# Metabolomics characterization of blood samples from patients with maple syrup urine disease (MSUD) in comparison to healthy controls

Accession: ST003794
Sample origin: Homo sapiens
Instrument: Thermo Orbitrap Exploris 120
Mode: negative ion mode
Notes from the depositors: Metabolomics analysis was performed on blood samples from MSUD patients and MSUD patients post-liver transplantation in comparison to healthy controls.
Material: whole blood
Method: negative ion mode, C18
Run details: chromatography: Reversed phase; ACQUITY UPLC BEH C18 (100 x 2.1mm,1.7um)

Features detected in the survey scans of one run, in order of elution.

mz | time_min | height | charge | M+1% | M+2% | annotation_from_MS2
190.9278 | 0.01 | 6.8e7 | 1 | 3 | 1 |
336.8586 | 0.01 | 2.5e7 | - | - | - |
146.9378 | 0.01 | 2.3e7 | 1 | 3 | - |
308.8637 | 0.01 | 2.2e7 | - | - | - |
326.8297 | 0.01 | 1.4e7 | - | - | - |
298.8348 | 0.01 | 1.1e7 | - | - | - |
123.9454 | 0.01 | 6.0e6 | - | - | - |
132.8669 | 0.01 | 4.9e6 | - | - | - |
197.8892 | 0.01 | 4.3e6 | - | - | - |
316.8008 | 0.02 | 6.8e6 | - | - | - |
328.8265 | 0.02 | 4.7e6 | - | - | - |
318.7978 | 0.02 | 4.5e6 | - | - | - |
188.9325 | 0.02 | 4.4e6 | - | - | - |
187.8603 | 0.03 | 9.5e6 | - | - | - |
160.8412 | 0.03 | 2.6e7 | 1 | 2 | 95 |
164.8353 | 0.03 | 8.0e6 | 1 | 3 | 11 |
116.9275 | 0.05 | 3.0e7 | - | - | - |
205.8391 | 0.05 | 1.3e7 | - | - | - |
207.8362 | 0.05 | 1.2e7 | - | - | - |
209.8333 | 0.05 | 4.0e6 | - | - | - |
91.0026 | 0.06 | 4.0e7 | - | - | - |
195.8103 | 0.08 | 2.9e7 | - | - | - |
197.8074 | 0.08 | 3.7e7 | - | - | - |
199.8044 | 0.08 | 1.8e7 | 1 | 3 | - |
96.9590 | 0.08 | 8.0e6 | - | - | - |
117.9276 | 0.09 | 6.9e6 | 1 | 8 | - |
116.9274 | 0.10 | 5.7e7 | 1 | 0 | 3 |
115.9197 | 0.10 | 5.0e6 | 1 | 7 | 4 |
91.0025 | 0.11 | 4.0e7 | - | - | - |
91.0025 | 0.15 | 3.8e7 | - | - | - |
158.9777 | 0.16 | 1.0e7 | - | - | - |
91.0026 | 0.17 | 3.8e7 | - | - | - |
148.9489 | 0.17 | 5.7e6 | - | - | - |
158.9777 | 0.19 | 9.2e6 | - | - | - |
91.0026 | 0.21 | 3.8e7 | - | - | - |
89.0233 | 0.24 | 1.5e7 | - | - | - |
91.0026 | 0.26 | 3.6e7 | - | - | - |
89.0233 | 0.29 | 1.5e7 | - | - | - |
96.9590 | 0.30 | 6.5e6 | - | - | - |
91.0026 | 0.34 | 3.9e7 | - | - | - |
89.0233 | 0.34 | 1.5e7 | - | - | - |
96.9590 | 0.35 | 6.3e6 | - | - | - |
89.0233 | 0.37 | 1.5e7 | - | - | - |
138.9200 | 0.39 | 4.0e6 | 1 | 16 | 81 |
158.9777 | 0.39 | 4.0e7 | 1 | 2 | 15 |
91.0026 | 0.39 | 3.6e7 | - | - | - |
148.9489 | 0.39 | 1.6e7 | 1 | 1 | 47 |
262.9300 | 0.39 | 7.0e6 | 1 | 26 | 57 |
272.9589 | 0.40 | 1.1e7 | 1 | 25 | 29 |
159.9783 | 0.40 | 4.8e6 | 1 | 16 | 4 |
226.9656 | 0.41 | 1.6e7 | 1 | 12 | 15 |
362.9406 | 0.41 | 1.2e7 | 1 | 19 | 13 |
294.9532 | 0.41 | 1.1e7 | 1 | 15 | 15 |
130.9826 | 0.41 | 5.2e6 | 1 | 3 | 14 |
248.9604 | 0.42 | 1.8e7 | 1 | 5 | 2 |
316.9476 | 0.42 | 1.3e7 | 1 | 6 | - |
384.9350 | 0.42 | 6.1e6 | - | - | - |
112.9846 | 0.42 | 9.5e7 | 1 | 2 | 1 |
180.9724 | 0.42 | 1.2e7 | 1 | 4 | - |
78.9579 | 0.42 | 1.1e7 | - | - | - |
332.9218 | 0.42 | 5.5e6 | - | - | - |
264.9344 | 0.42 | 4.9e6 | 1 | 4 | 7 |
213.0852 | 0.42 | 4.6e6 | 1 | 9 | - |
254.9263 | 0.43 | 1.3e7 | - | - | - |
232.9442 | 0.43 | 8.1e6 | - | - | - |
128.9586 | 0.43 | 8.0e6 | 1 | 2 | 8 |
322.9136 | 0.43 | 7.0e6 | - | - | - |
270.9003 | 0.43 | 5.3e6 | - | - | - |
338.8875 | 0.43 | 4.4e6 | - | - | - |
164.9563 | 0.43 | 3.1e7 | - | - | - |
244.8975 | 0.44 | 5.8e6 | - | - | - |
102.9558 | 0.45 | 4.4e7 | 1 | 1 | 37 |
172.0220 | 0.45 | 8.5e6 | - | - | - |
118.9298 | 0.45 | 7.2e6 | - | - | - |
145.0974 | 0.45 | 4.1e6 | - | - | - |
234.8685 | 0.45 | 4.0e6 | - | - | - |
108.9009 | 0.45 | 1.8e7 | - | - | - |
161.9932 | 0.45 | 4.7e6 | - | - | - |
94.9240 | 0.46 | 6.5e7 | - | - | - |
154.0614 | 0.46 | 5.4e7 | 1 | 7 | - |
104.0343 | 0.46 | 1.6e7 | 1 | 3 | - | C3H6NO3-
110.8979 | 0.46 | 1.2e7 | - | - | - |
173.1037 | 0.46 | 6.6e6 | 1 | 8 | - | C6H13N4O2-
152.8828 | 0.46 | 4.8e6 | - | - | - |
150.8858 | 0.46 | 4.5e6 | - | - | - |
96.9685 | 0.47 | 1.3e8 | - | - | - |
92.9269 | 0.47 | 9.5e7 | - | - | - |
132.0293 | 0.47 | 4.1e7 | 1 | 4 | - |
131.0453 | 0.47 | 3.5e7 | 1 | 5 | - |
145.0610 | 0.47 | 3.1e7 | 1 | 5 | - | C5H10N2O3 [M-H]-
218.0350 | 0.47 | 1.4e7 | - | - | - |
118.0499 | 0.47 | 1.3e7 | 1 | 5 | - |
132.9453 | 0.47 | 1.0e7 | - | - | - |
82.9708 | 0.47 | 1.0e7 | - | - | - |
161.0560 | 0.47 | 5.9e6 | - | - | - |
220.0321 | 0.47 | 4.7e6 | - | - | - |
146.0450 | 0.48 | 1.1e8 | 1 | 6 | 1 |
80.9738 | 0.48 | 2.4e7 | - | - | - |
195.0504 | 0.48 | 2.1e7 | 1 | 8 | - |
168.0423 | 0.48 | 2.0e7 | 1 | 4 | - |
217.0480 | 0.48 | 1.9e7 | 1 | 8 | 35 |
215.0323 | 0.48 | 1.7e7 | 1 | 7 | 36 |
134.8937 | 0.48 | 1.7e7 | - | - | - |
162.8382 | 0.48 | 7.9e6 | - | - | - |
160.8412 | 0.48 | 7.7e6 | - | - | - |
204.0040 | 0.48 | 6.3e6 | - | - | - |
242.0796 | 0.48 | 6.3e6 | 1 | 7 | - | C7H17NO6P-
136.8907 | 0.48 | 6.1e6 | - | - | - |
280.0355 | 0.48 | 4.7e6 | - | - | - |
174.0877 | 0.49 | 3.5e7 | 1 | 6 | - |
131.0816 | 0.49 | 3.2e7 | 1 | 6 | - |
245.0431 | 0.49 | 1.8e7 | 1 | 7 | 27 |
210.0646 | 0.49 | 7.7e6 | - | - | - | C6H13N3O3 [M+Cl]-
289.0329 | 0.49 | 7.7e6 | - | - | - | C7H14O10P-
377.0852 | 0.49 | 5.4e6 | 1 | 15 | 35 |
197.8074 | 0.49 | 5.1e6 | - | - | - |
195.8103 | 0.49 | 4.3e6 | - | - | - |
96.9685 | 0.49 | 1.3e8 | - | - | - |
606.0735 | 0.49 | 1.1e7 | 1 | 22 | 5 |
308.0985 | 0.49 | 1.1e7 | 1 | 13 | - | C11H18NO9-
175.0717 | 0.49 | 5.5e6 | - | - | - |
185.0216 | 0.50 | 7.4e6 | - | - | - |
256.0592 | 0.51 | 2.9e7 | 1 | 9 | 33 |
323.0284 | 0.52 | 2.6e7 | 1 | 11 | 4 |
346.0555 | 0.52 | 5.5e6 | - | - | - | C10H13N5O7P-
105.0183 | 0.52 | 4.5e6 | - | - | - |
92.9269 | 0.53 | 6.4e7 | - | - | - |
362.0505 | 0.53 | 8.0e6 | 1 | 11 | - |
279.0389 | 0.53 | 7.9e7 | 1 | 9 | 32 |
267.0735 | 0.53 | 3.0e7 | 1 | 11 | - |
243.0620 | 0.53 | 1.7e7 | 1 | 10 | - |
108.9009 | 0.53 | 1.1e7 | - | - | - |
303.0500 | 0.53 | 6.8e6 | 1 | 13 | 32 |
135.0303 | 0.54 | 4.8e7 | 1 | 6 | - |
91.0026 | 0.54 | 2.5e7 | - | - | - |
151.0253 | 0.55 | 5.0e7 | 1 | 6 | - |
89.0233 | 0.55 | 3.9e7 | - | - | - |
170.9014 | 0.55 | 6.5e6 | - | - | - |
212.8864 | 0.55 | 5.4e6 | - | - | - |
274.8870 | 0.55 | 5.2e6 | - | - | - |
96.9685 | 0.56 | 1.4e8 | 1 | 0 | 1 |
133.0133 | 0.56 | 9.4e7 | 1 | 5 | 1 |
154.9274 | 0.56 | 3.9e7 | - | - | - |
156.9244 | 0.56 | 1.3e7 | - | - | - |
128.0343 | 0.57 | 2.4e7 | 1 | 7 | - | C5H6NO3-
78.9580 | 0.57 | 4.1e7 | - | - | - |
174.0401 | 0.58 | 3.5e7 | 1 | 7 | - |
306.0764 | 0.58 | 2.4e7 | 1 | 12 | 5 |
216.9280 | 0.58 | 1.6e7 | - | - | - |
132.9453 | 0.58 | 1.5e7 | - | - | - |
194.9459 | 0.58 | 1.4e7 | - | - | - |
134.8937 | 0.58 | 1.2e7 | - | - | - |
111.0189 | 0.58 | 8.7e6 | - | - | - |
115.0026 | 0.58 | 6.4e6 | - | - | - |
328.0582 | 0.58 | 5.2e6 | 1 | 11 | - |
134.9424 | 0.58 | 4.9e6 | - | - | - |
87.0077 | 0.58 | 4.8e6 | - | - | - |
336.8872 | 0.58 | 4.2e6 | - | - | - |
171.0072 | 0.59 | 5.5e6 | - | - | - |
176.9352 | 0.59 | 4.9e6 | - | - | - |
89.0234 | 0.60 | 5.4e8 | - | - | - |
125.0001 | 0.60 | 1.4e7 | 1 | 4 | 35 |
187.0006 | 0.60 | 8.7e6 | - | - | - |
275.0174 | 0.60 | 4.6e6 | - | - | - | C6H12O10P-
197.8073 | 0.61 | 1.1e7 | - | - | - |
199.8044 | 0.61 | 5.7e6 | - | - | - |
565.0467 | 0.61 | 4.4e6 | 1 | 21 | - | Uridine diphosphate glucose, C15H24N2O17P2 [M-H]-
606.0734 | 0.61 | 1.6e7 | 1 | 20 | 5 |
96.9590 | 0.61 | 1.1e7 | - | - | - |
89.0233 | 0.62 | 5.3e8 | - | - | - |
195.8102 | 0.63 | 9.0e6 | - | - | - |
160.8411 | 0.63 | 7.8e6 | - | - | - |
162.8382 | 0.63 | 7.5e6 | - | - | - |
148.9792 | 0.67 | 5.2e6 | - | - | - |
89.0200 | 0.67 | 4.8e6 | - | - | - |
208.9827 | 0.68 | 4.7e6 | - | - | - |
89.0392 | 0.69 | 8.2e6 | 1 | 4 | - |
579.0260 | 0.69 | 7.5e6 | - | - | - | Uridine 5'-diphosphoglucuronic acid, C15H22N2O18P2 [M-H]-
116.9275 | 0.69 | 5.4e6 | - | - | - |
78.9579 | 0.71 | 1.5e7 | - | - | - |
89.0075 | 0.71 | 1.0e7 | - | - | - |
134.8937 | 0.71 | 5.4e6 | - | - | - |
91.0026 | 0.72 | 3.6e7 | - | - | - |
92.9269 | 0.73 | 1.1e7 | - | - | - |
78.9579 | 0.74 | 1.2e7 | - | - | - |
346.0555 | 0.74 | 1.1e7 | 1 | 10 | - | C10H13N5O7P-
362.0505 | 0.75 | 1.8e7 | 1 | 10 | 2 |
89.0233 | 0.75 | 7.1e8 | 1 | 4 | 1 |
174.0401 | 0.75 | 2.3e7 | 1 | 6 | 1 |
187.0413 | 0.75 | 1.5e7 | 1 | 10 | - |
125.0001 | 0.75 | 7.2e6 | - | - | - |
306.0764 | 0.76 | 3.3e7 | 1 | 11 | 4 |
201.0375 | 0.76 | 1.1e7 | 1 | 7 | - |
146.9821 | 0.77 | 1.6e7 | 1 | 4 | - |
328.0582 | 0.77 | 8.0e6 | 1 | 11 | - |
117.0183 | 0.79 | 6.0e6 | - | - | - |
89.0234 | 0.79 | 4.0e8 | - | - | - |
92.9269 | 0.81 | 1.4e7 | - | - | - |
540.0528 | 0.82 | 4.5e6 | 1 | 21 | 5 |
91.0026 | 0.84 | 3.6e7 | - | - | - |
